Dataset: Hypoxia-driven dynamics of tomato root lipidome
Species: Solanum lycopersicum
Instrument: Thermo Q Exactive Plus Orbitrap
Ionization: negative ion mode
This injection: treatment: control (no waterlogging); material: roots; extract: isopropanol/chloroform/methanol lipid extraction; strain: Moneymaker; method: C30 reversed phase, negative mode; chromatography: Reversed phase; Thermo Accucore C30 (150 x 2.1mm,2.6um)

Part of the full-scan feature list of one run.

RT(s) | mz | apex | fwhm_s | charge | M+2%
618 | 115.9157 | 6.4e4 | 3 | - | -
618 | 684.4610 | 2.2e5 | 15 | 1 | 14
618 | 841.5132 | 1.3e5 | 6 | 1 | -
619 | 776.5531 | 1.4e5 | 15 | 1 | 14
619 | 112.9456 | 1.2e5 | 5 | - | -
620 | 248.9602 | 1.1e5 | 3 | - | -
621 | 594.4349 | 1.0e5 | 4 | 1 | -
622 | 146.9223 | 1.1e5 | 6 | - | -
622 | 819.5006 | 1.1e5 | 5 | 1 | 15
622 | 526.4475 | 8.8e4 | 6 | 1 | -
623 | 794.4973 | 1.2e5 | 6 | 1 | 15
623 | 113.0229 | 9.0e4 | 4 | - | -
624 | 880.2140 | 1.7e5 | 7 | 1 | 25
626 | 112.9805 | 7.3e4 | 6 | - | -
627 | 145.9224 | 2.7e5 | 3 | - | -
627 | 113.0237 | 6.4e4 | 4 | - | -
627 | 933.5045 | 7.7e4 | 5 | 1 | -
629 | 887.5137 | 3.9e5 | 6 | 1 | 17
629 | 815.4984 | 2.7e5 | 7 | - | -
629 | 841.5131 | 1.4e5 | 5 | 1 | 21
633 | 112.9804 | 6.8e4 | 3 | - | -
635 | 146.9225 | 1.4e5 | 13 | - | -
636 | 231.9313 | 1.7e5 | 11 | - | -
636 | 836.5164 | 9.0e4 | 6 | 1 | -
637 | 933.5039 | 2.7e5 | 6 | 1 | 28
638 | 983.5946 | 3.9e5 | 7 | - | -
638 | 985.6014 | 8.0e4 | 7 | 1 | -
638 | 239.0593 | 1.8e5 | 6 | - | -
638 | 313.0784 | 8.7e4 | 6 | 1 | 11
639 | 116.9194 | 5.3e5 | 7 | - | -
639 | 984.5979 | 2.1e5 | 8 | - | -
640 | 112.9808 | 8.0e4 | 7 | - | -
641 | 113.9248 | 2.4e5 | 8 | - | -
641 | 112.9799 | 1.3e5 | 9 | - | -
641 | 130.9277 | 1.1e5 | 9 | - | -
641 | 149.9357 | 3.7e5 | 24 | - | -
641 | 112.9874 | 1.1e5 | 6 | - | -
641 | 798.5291 | 9.7e4 | 6 | 1 | 21
641 | 739.4561 | 7.1e4 | 8 | - | -
641 | 789.5146 | 6.8e4 | 5 | 1 | -
641 | 158.9895 | 6.6e4 | 4 | - | -
642 | 113.0227 | 1.3e5 | 7 | - | -
642 | 118.9253 | 8.4e4 | 15 | - | -
643 | 226.9780 | 1.4e5 | 6 | 1 | -
643 | 112.9806 | 9.5e4 | 16 | - | -
644 | 212.9102 | 4.1e5 | 19 | - | -
644 | 117.9349 | 3.9e5 | 11 | - | -
644 | 113.9875 | 3.7e5 | 20 | - | -
644 | 117.9177 | 1.7e5 | 27 | - | -
644 | 112.9448 | 1.1e5 | 6 | - | -
644 | 158.9896 | 6.9e4 | 10 | - | -
645 | 756.4822 | 3.0e5 | 11 | 1 | -
645 | 142.9278 | 2.4e5 | 16 | - | -
645 | 812.5453 | 1.4e5 | 18 | 1 | -
645 | 200.8581 | 8.5e4 | 8 | - | -
645 | 113.0231 | 1.3e5 | 8 | - | -
646 | 782.4981 | 8.1e4 | 11 | - | -
646 | 112.9461 | 8.4e4 | 12 | - | -
646 | 134.8933 | 2.5e5 | 11 | - | -
647 | 116.9196 | 4.6e5 | 3 | - | -
649 | 149.9357 | 3.4e5 | 6 | - | -
650 | 116.9195 | 5.4e5 | 3 | - | -
650 | 134.8934 | 2.8e5 | 5 | - | -
650 | 819.5019 | 1.5e5 | 8 | - | -
652 | 146.9223 | 1.3e5 | 63 | - | -
652 | 820.5054 | 8.8e4 | 6 | 1 | -
653 | 136.8903 | 9.2e4 | 48 | - | -
654 | 791.5313 | 9.8e4 | 6 | 1 | -
655 | 134.8933 | 2.4e5 | 12 | - | -
655 | 710.4765 | 9.6e4 | 9 | - | -
655 | 116.9196 | 4.8e5 | 4 | - | -
655 | 149.9357 | 3.1e5 | 2 | - | -
655 | 369.3373 | 2.0e5 | 8 | 1 | -
658 | 698.4767 | 4.0e5 | 16 | 1 | 10
658 | 836.4172 | 8.7e4 | 13 | 1 | 26
658 | 885.4216 | 6.5e4 | 15 | 1 | 25
659 | 113.0234 | 7.8e4 | 4 | - | -
663 | 774.5291 | 3.6e5 | 9 | - | -
664 | 149.9357 | 3.5e5 | 12 | - | -
664 | 142.9277 | 2.4e5 | 14 | - | -
664 | 769.5024 | 3.6e5 | 6 | 1 | 14
664 | 731.4869 | 1.6e5 | 8 | 1 | -
665 | 843.4120 | 1.2e5 | 7 | 1 | 21
665 | 829.5120 | 9.9e4 | 6 | - | -
665 | 158.9678 | 7.1e4 | 6 | - | -
667 | 117.9349 | 4.6e5 | 8 | - | -
667 | 113.9248 | 3.3e5 | 5 | - | -
667 | 766.5026 | 2.6e5 | 8 | 1 | 16
668 | 114.9326 | 2.0e5 | 11 | - | -
668 | 113.0229 | 1.2e5 | 7 | - | -
668 | 112.9804 | 8.6e4 | 11 | - | -
668 | 130.9276 | 1.4e5 | 19 | - | -
668 | 740.4872 | 1.0e5 | 8 | 1 | 21
669 | 112.9802 | 8.7e4 | 14 | - | -
670 | 112.9447 | 9.4e4 | 5 | - | -
670 | 158.9086 | 7.5e4 | 5 | - | -
671 | 838.5603 | 4.1e5 | 7 | 1 | 17
671 | 149.9357 | 3.5e5 | 5 | - | -
671 | 142.9277 | 3.0e5 | 13 | - | -
671 | 158.9812 | 9.5e4 | 27 | - | -
671 | 158.9798 | 7.5e4 | 25 | - | -
673 | 858.4675 | 1.3e5 | 16 | 1 | 41
673 | 870.5253 | 1.2e5 | 12 | 1 | -
673 | 102.9311 | 6.5e4 | 3 | - | -
674 | 748.5137 | 2.3e5 | 8 | - | -
674 | 159.0391 | 7.4e4 | 13 | - | -
674 | 815.4606 | 6.4e4 | 5 | 1 | -
676 | 749.5172 | 1.1e5 | 8 | - | -
676 | 750.5120 | 1.0e5 | 8 | - | -
676 | 775.5325 | 5.1e5 | 17 | 1 | 12
677 | 149.9357 | 4.2e5 | 6 | - | -
678 | 113.9875 | 3.3e5 | 23 | - | -
678 | 130.9276 | 1.4e5 | 5 | - | -
678 | 158.9677 | 9.3e4 | 11 | - | -
679 | 114.9326 | 2.6e5 | 20 | - | -
679 | 115.9151 | 6.4e4 | 7 | - | -
679 | 117.9238 | 8.4e4 | 28 | - | -
681 | 113.9875 | 5.0e5 | 5 | - | -
681 | 113.9248 | 4.6e5 | 6 | - | -
681 | 133.9223 | 3.7e5 | 29 | 1 | -
681 | 724.4924 | 3.0e5 | 8 | 1 | 13
681 | 117.9177 | 2.8e5 | 16 | - | -
681 | 100.9245 | 2.2e5 | 23 | - | -
681 | 160.9173 | 1.6e5 | 24 | - | -
681 | 112.9800 | 1.6e5 | 9 | - | -
681 | 134.9205 | 1.1e5 | 26 | - | -
681 | 101.9399 | 9.9e4 | 11 | - | -
681 | 795.5271 | 6.3e4 | 8 | - | -
682 | 112.9458 | 1.3e5 | 10 | - | -
682 | 194.0814 | 8.2e4 | 57 | - | -
683 | 682.4873 | 1.1e5 | 10 | 1 | -
683 | 146.9265 | 9.9e4 | 22 | - | -
683 | 115.9153 | 7.1e4 | 9 | - | -
683 | 221.8783 | 6.4e4 | 16 | - | -
684 | 303.8984 | 1.6e5 | 8 | - | -
684 | 112.9447 | 1.3e5 | 8 | - | -
684 | 210.9158 | 6.5e4 | 8 | - | -
684 | 117.9272 | 5.5e5 | 29 | - | -
684 | 817.5142 | 2.7e5 | 10 | 1 | 21
684 | 131.9143 | 1.8e5 | 27 | 1 | -
684 | 118.9351 | 7.8e4 | 27 | - | -
684 | 257.9084 | 7.0e4 | 9 | - | -
685 | 113.9248 | 4.6e5 | 7 | - | -
685 | 142.9278 | 3.9e5 | 7 | - | -
685 | 200.8581 | 2.7e5 | 8 | - | -
685 | 145.9300 | 2.5e5 | 13 | - | -
685 | 134.8933 | 2.4e5 | 12 | - | -
685 | 130.9277 | 1.9e5 | 10 | - | -
685 | 259.9006 | 1.5e5 | 8 | - | -
685 | 199.8503 | 1.3e5 | 8 | - | -
685 | 728.4779 | 8.7e4 | 8 | - | -
685 | 224.8798 | 7.2e4 | 15 | - | -
685 | 102.9304 | 6.9e4 | 14 | - | -
685 | 201.8583 | 6.3e4 | 8 | - | -
685 | 226.9780 | 3.8e5 | 9 | 1 | -
685 | 118.9228 | 3.2e5 | 6 | - | -
685 | 101.9322 | 2.7e5 | 28 | 1 | 4
685 | 112.9804 | 1.5e5 | 10 | - | -
685 | 118.9255 | 1.3e5 | 6 | - | -
685 | 213.9101 | 1.2e5 | 9 | 1 | -
685 | 112.9874 | 1.2e5 | 15 | - | -
685 | 114.9884 | 9.6e4 | 13 | - | -
685 | 256.9061 | 7.4e4 | 8 | - | -
685 | 336.8555 | 6.7e4 | 8 | - | -
686 | 149.9357 | 3.5e5 | 29 | - | -
686 | 117.9177 | 2.9e5 | 4 | - | -
686 | 750.5074 | 2.1e5 | 6 | 1 | -
686 | 113.0228 | 1.7e5 | 3 | - | -
686 | 771.5005 | 9.4e4 | 10 | 1 | -
686 | 190.9203 | 9.1e4 | 11 | 1 | -
686 | 160.9344 | 8.8e4 | 9 | - | -
686 | 158.9896 | 8.0e4 | 13 | - | -
686 | 162.8923 | 6.3e4 | 10 | - | -
688 | 796.5132 | 3.1e5 | 5 | 1 | 15
688 | 145.0494 | 2.4e5 | 128 | - | -
688 | 770.4978 | 2.1e5 | 9 | - | -
688 | 173.9252 | 1.1e5 | 13 | - | -
688 | 754.5393 | 6.6e4 | 6 | 1 | -
689 | 248.9602 | 1.1e5 | 3 | - | -
693 | 100.9321 | 5.1e5 | 5 | - | -
694 | 705.4716 | 7.2e4 | 7 | 1 | -
697 | 117.9349 | 1.5e5 | 3 | - | -
699 | 830.5727 | 8.6e4 | 15 | - | -
700 | 789.5484 | 5.3e5 | 17 | 1 | -
700 | 826.4781 | 8.9e4 | 11 | - | -
702 | 803.5545 | 1.2e5 | 15 | 1 | -
702 | 146.9224 | 1.0e5 | 4 | - | -
703 | 811.5327 | 4.6e5 | 6 | - | -
703 | 785.5167 | 1.8e5 | 5 | 1 | -
705 | 117.9349 | 1.9e5 | 5 | - | -
706 | 116.9194 | 3.0e5 | 5 | - | -
707 | 742.5476 | 3.6e5 | 7 | - | -
707 | 935.5200 | 6.4e4 | 5 | 1 | 26
708 | 985.6101 | 2.8e5 | 7 | 1 | 21
708 | 743.5509 | 1.7e5 | 6 | 1 | -
709 | 959.5947 | 4.6e5 | 7 | 1 | 18
709 | 791.5290 | 6.5e4 | 6 | 1 | -
710 | 719.4872 | 1.4e5 | 17 | 1 | -
711 | 113.0229 | 9.4e4 | 4 | - | -
712 | 145.0494 | 2.0e5 | 51 | - | -
712 | 113.9248 | 1.5e5 | 5 | - | -
712 | 146.9224 | 1.1e5 | 10 | - | -
712 | 131.0337 | 8.6e4 | 22 | - | -
712 | 715.4558 | 7.8e4 | 15 | 1 | -
712 | 669.4502 | 5.0e5 | 14 | 1 | 13
712 | 145.9224 | 3.3e5 | 10 | - | -
712 | 149.9357 | 3.3e5 | 17 | - | -
712 | 112.9800 | 8.5e4 | 7 | - | -
712 | 112.9442 | 6.4e4 | 3 | - | -
713 | 112.9803 | 9.7e4 | 9 | - | -
714 | 741.4714 | 1.1e5 | 16 | - | -
715 | 784.5135 | 4.6e5 | 7 | 1 | 13
715 | 146.9222 | 9.8e4 | 3 | - | -
715 | 814.5609 | 9.8e4 | 9 | 1 | 16
716 | 886.5353 | 3.5e5 | 6 | 1 | 21
716 | 840.5452 | 1.6e5 | 8 | 1 | 14
716 | 142.9277 | 1.4e5 | 14 | - | -
716 | 726.5501 | 9.6e4 | 7 | 1 | 16
716 | 112.9457 | 7.9e4 | 13 | - | -
716 | 112.9874 | 6.5e4 | 11 | - | -
717 | 116.9196 | 3.7e5 | 4 | - | -
717 | 145.9224 | 3.6e5 | 10 | - | -
718 | 767.5313 | 1.7e5 | 6 | 1 | 17
718 | 112.9448 | 8.2e4 | 2 | - | -
718 | 116.9194 | 4.4e5 | 4 | - | -
718 | 117.9349 | 2.6e5 | 16 | - | -
718 | 258.9006 | 9.5e4 | 12 | - | -
719 | 859.5339 | 3.8e5 | 10 | 1 | 15
719 | 112.9803 | 8.2e4 | 13 | - | -
720 | 134.8933 | 1.6e5 | 7 | - | -
721 | 116.9196 | 3.8e5 | 3 | - | -
721 | 113.9248 | 1.7e5 | 13 | - | -
722 | 212.9102 | 1.4e5 | 22 | - | -
722 | 239.0592 | 8.4e4 | 6 | - | -
723 | 165.0398 | 7.3e4 | 6 | - | -
724 | 313.0784 | 1.1e5 | 6 | 1 | 19
726 | 134.8933 | 2.8e5 | 6 | - | -
726 | 117.9349 | 2.1e5 | 5 | - | -
727 | 146.9224 | 1.2e5 | 4 | - | -
729 | 134.8933 | 3.4e5 | 7 | - | -
729 | 561.5229 | 6.5e4 | 13 | - | -
730 | 136.8903 | 1.1e5 | 12 | - | -
730 | 838.4335 | 8.9e4 | 13 | 1 | -
732 | 100.9321 | 5.5e5 | 3 | - | -
732 | 829.5661 | 2.1e5 | 6 | 1 | -
732 | 146.9224 | 1.1e5 | 4 | - | -
733 | 707.4866 | 1.4e5 | 5 | 1 | -
734 | 846.4304 | 1.3e5 | 15 | 1 | 12
734 | 831.5298 | 1.1e5 | 6 | 1 | -
734 | 702.4983 | 8.6e4 | 14 | 1 | -
734 | 146.9224 | 9.8e4 | 3 | - | -
736 | 845.4275 | 2.5e5 | 15 | - | -
736 | 112.9803 | 6.9e4 | 11 | - | -
737 | 782.6377 | 5.3e5 | 8 | 1 | 12
737 | 742.5023 | 3.2e5 | 9 | 1 | 15
737 | 598.5054 | 2.6e5 | 7 | 1 | -
738 | 113.9248 | 1.6e5 | 18 | - | -
739 | 666.4924 | 6.6e4 | 7 | 1 | -
740 | 405.3373 | 1.0e5 | 11 | - | -
741 | 753.5416 | 4.7e5 | 10 | 1 | 13
741 | 145.9224 | 3.3e5 | 14 | - | -
741 | 146.9223 | 1.1e5 | 6 | - | -
741 | 113.0227 | 1.1e5 | 4 | - | -
742 | 130.9277 | 6.7e4 | 10 | - | -
743 | 596.4895 | 2.0e5 | 13 | 1 | -
743 | 710.4667 | 1.7e5 | 7 | 1 | -
743 | 112.9449 | 8.6e4 | 3 | - | -
743 | 664.4770 | 1.9e5 | 6 | 1 | -
743 | 112.9800 | 9.0e4 | 10 | - | -
744 | 756.5185 | 6.7e4 | 8 | 1 | 16
745 | 116.9196 | 3.2e5 | 2 | - | -
746 | 771.5183 | 7.3e4 | 14 | - | -
746 | 835.5583 | 9.4e4 | 9 | 1 | 17
747 | 116.9195 | 4.5e5 | 3 | - | -
747 | 113.9875 | 3.1e5 | 15 | - | -
747 | 231.9312 | 1.5e5 | 65 | - | -
748 | 113.0232 | 1.2e5 | 4 | - | -
748 | 117.9176 | 1.2e5 | 12 | - | -
749 | 112.9804 | 1.2e5 | 17 | - | -
749 | 113.9248 | 2.1e5 | 6 | - | -
750 | 113.9875 | 3.1e5 | 3 | - | -
750 | 973.6102 | 2.6e5 | 8 | 1 | 18
750 | 130.9276 | 7.3e4 | 6 | - | -
752 | 859.5339 | 2.9e5 | 9 | 1 | 14
754 | 776.5447 | 1.6e5 | 12 | 1 | -
754 | 113.9248 | 2.5e5 | 5 | - | -
755 | 113.0237 | 1.3e5 | 4 | - | -
756 | 117.9349 | 4.3e5 | 16 | - | -
756 | 112.9799 | 1.5e5 | 9 | - | -
756 | 798.5285 | 1.3e5 | 7 | 1 | -
756 | 112.9456 | 1.4e5 | 3 | - | -
758 | 156.9799 | 4.6e5 | 14 | - | -
758 | 113.9248 | 2.9e5 | 5 | - | -
758 | 226.9780 | 2.8e5 | 14 | 1 | -
758 | 133.9223 | 2.8e5 | 24 | 1 | -
758 | 142.9277 | 2.6e5 | 7 | - | -
758 | 145.9300 | 1.7e5 | 20 | - | -
758 | 764.5229 | 1.4e5 | 11 | 1 | 16
758 | 786.5734 | 9.4e4 | 6 | 1 | -
758 | 158.9896 | 8.5e4 | 17 | - | -
758 | 873.5494 | 8.4e4 | 7 | 1 | -
758 | 781.5473 | 7.0e4 | 6 | 1 | -
759 | 683.4656 | 1.9e5 | 15 | 1 | -
760 | 189.9203 | 4.5e5 | 20 | - | -
760 | 258.9006 | 4.1e5 | 13 | - | -
760 | 117.9176 | 1.9e5 | 12 | - | -
760 | 112.9802 | 1.7e5 | 12 | - | -
760 | 118.9228 | 1.6e5 | 18 | - | -
760 | 130.9277 | 1.3e5 | 16 | - | -
760 | 131.9143 | 1.2e5 | 25 | - | -
760 | 739.5404 | 1.2e5 | 8 | - | -
760 | 224.8797 | 6.4e4 | 51 | - | -
761 | 772.5134 | 5.3e5 | 10 | 1 | 11
761 | 117.9349 | 4.8e5 | 9 | - | -
761 | 101.9322 | 1.8e5 | 20 | - | -
761 | 160.9172 | 1.2e5 | 18 | - | -
761 | 200.8581 | 1.4e5 | 14 | - | -
762 | 113.0232 | 1.7e5 | 3 | - | -
762 | 112.9463 | 9.7e4 | 4 | - | -
763 | 134.9205 | 7.0e4 | 21 | - | -
763 | 134.8933 | 2.4e5 | 4 | - | -
763 | 118.9255 | 1.0e5 | 22 | - | -
763 | 259.9005 | 9.3e4 | 11 | - | -
764 | 113.9875 | 4.3e5 | 9 | - | -
764 | 117.9272 | 4.1e5 | 22 | - | -
764 | 113.9248 | 3.2e5 | 7 | - | -
764 | 160.9727 | 2.7e5 | 20 | 1 | -
764 | 784.5135 | 2.5e5 | 9 | 1 | -
764 | 793.5143 | 2.3e5 | 7 | 1 | -
764 | 114.9326 | 2.0e5 | 21 | - | -
764 | 100.9245 | 1.6e5 | 22 | - | -
764 | 121.0281 | 1.4e5 | 44 | - | -
764 | 103.0386 | 1.0e5 | 362 | - | -
764 | 213.9100 | 6.9e4 | 14 | - | -
764 | 145.0494 | 2.1e5 | 33 | - | -
766 | 138.0184 | 1.0e5 | 10 | 1 | -
767 | 248.9602 | 9.5e4 | 3 | - | -
767 | 112.9807 | 9.3e4 | 3 | - | -
769 | 112.9460 | 6.3e4 | 2 | - | -
770 | 113.0230 | 9.7e4 | 7 | - | -
771 | 116.9196 | 2.3e5 | 5 | - | -
774 | 764.5453 | 1.5e5 | 13 | 1 | 12
778 | 802.6387 | 8.4e4 | 15 | 1 | -
778 | 806.5718 | 7.8e4 | 15 | - | -
782 | 113.0234 | 7.9e4 | 3 | - | -
783 | 146.9223 | 1.1e5 | 43 | - | -
783 | 891.5441 | 7.1e4 | 4 | 1 | 14
784 | 767.5309 | 8.4e4 | 7 | 1 | 25
784 | 688.4917 | 2.4e5 | 9 | 1 | -
787 | 100.9321 | 4.5e5 | 4 | - | -
787 | 797.5421 | 1.2e5 | 9 | 1 | 15
787 | 788.5354 | 1.8e5 | 8 | - | -
787 | 146.9224 | 1.1e5 | 6 | - | -
789 | 100.9321 | 4.8e5 | 4 | - | -
789 | 116.9196 | 2.6e5 | 4 | - | -
791 | 790.5607 | 2.1e5 | 12 | 1 | 12
792 | 645.5325 | 1.9e5 | 14 | 1 | -
793 | 117.9349 | 1.9e5 | 11 | - | -
794 | 113.9874 | 3.4e5 | 4 | - | -
794 | 145.9224 | 2.2e5 | 14 | - | -
794 | 397.3685 | 1.3e5 | 10 | 1 | -
794 | 565.5096 | 9.3e4 | 13 | 1 | 34
794 | 529.5303 | 8.5e4 | 7 | 1 | -
794 | 592.5286 | 1.4e5 | 12 | 1 | 10
794 | 134.8933 | 7.6e4 | 4 | - | -
795 | 116.9197 | 3.7e5 | 3 | - | -
795 | 158.9896 | 6.9e4 | 13 | - | -
796 | 987.6258 | 1.6e5 | 9 | 1 | 21
796 | 642.5197 | 1.5e5 | 14 | - | -
796 | 146.9224 | 1.3e5 | 12 | - | -
796 | 600.5209 | 1.0e5 | 6 | 1 | 15
796 | 688.5102 | 8.2e4 | 6 | - | -
796 | 145.9224 | 3.1e5 | 21 | - | -
796 | 117.9349 | 2.7e5 | 3 | - | -
796 | 717.4713 | 2.5e5 | 13 | 1 | 12
796 | 112.9802 | 1.3e5 | 11 | - | -
797 | 113.9248 | 1.8e5 | 10 | - | -
797 | 113.0233 | 1.4e5 | 4 | - | -
797 | 226.9780 | 1.3e5 | 11 | - | -
797 | 114.9884 | 8.0e4 | 18 | - | -
798 | 116.9194 | 4.5e5 | 5 | 1 | -
798 | 156.9799 | 3.3e5 | 5 | - | -
798 | 112.9458 | 1.2e5 | 8 | - | -
798 | 112.9874 | 1.0e5 | 9 | - | -
798 | 786.5730 | 9.1e4 | 6 | 1 | -
798 | 130.9277 | 7.2e4 | 32 | - | -
798 | 160.9172 | 6.9e4 | 13 | - | -
798 | 797.6041 | 5.2e5 | 16 | 1 | 13
798 | 212.9102 | 2.2e5 | 17 | - | -
798 | 134.8933 | 1.4e5 | 4 | - | -
798 | 812.5446 | 8.3e4 | 10 | 1 | -
799 | 113.0227 | 1.4e5 | 2 | - | -
799 | 258.9006 | 6.5e4 | 12 | - | -
801 | 116.9194 | 4.0e5 | 6 | - | -
801 | 580.4945 | 8.4e4 | 12 | 1 | -
802 | 165.0398 | 1.0e5 | 6 | - | -
802 | 239.0593 | 8.5e4 | 6 | - | -
802 | 129.0180 | 7.5e4 | 204 | - | -
804 | 146.9222 | 9.2e4 | 2 | - | -
806 | 116.9197 | 3.1e5 | 3 | - | -
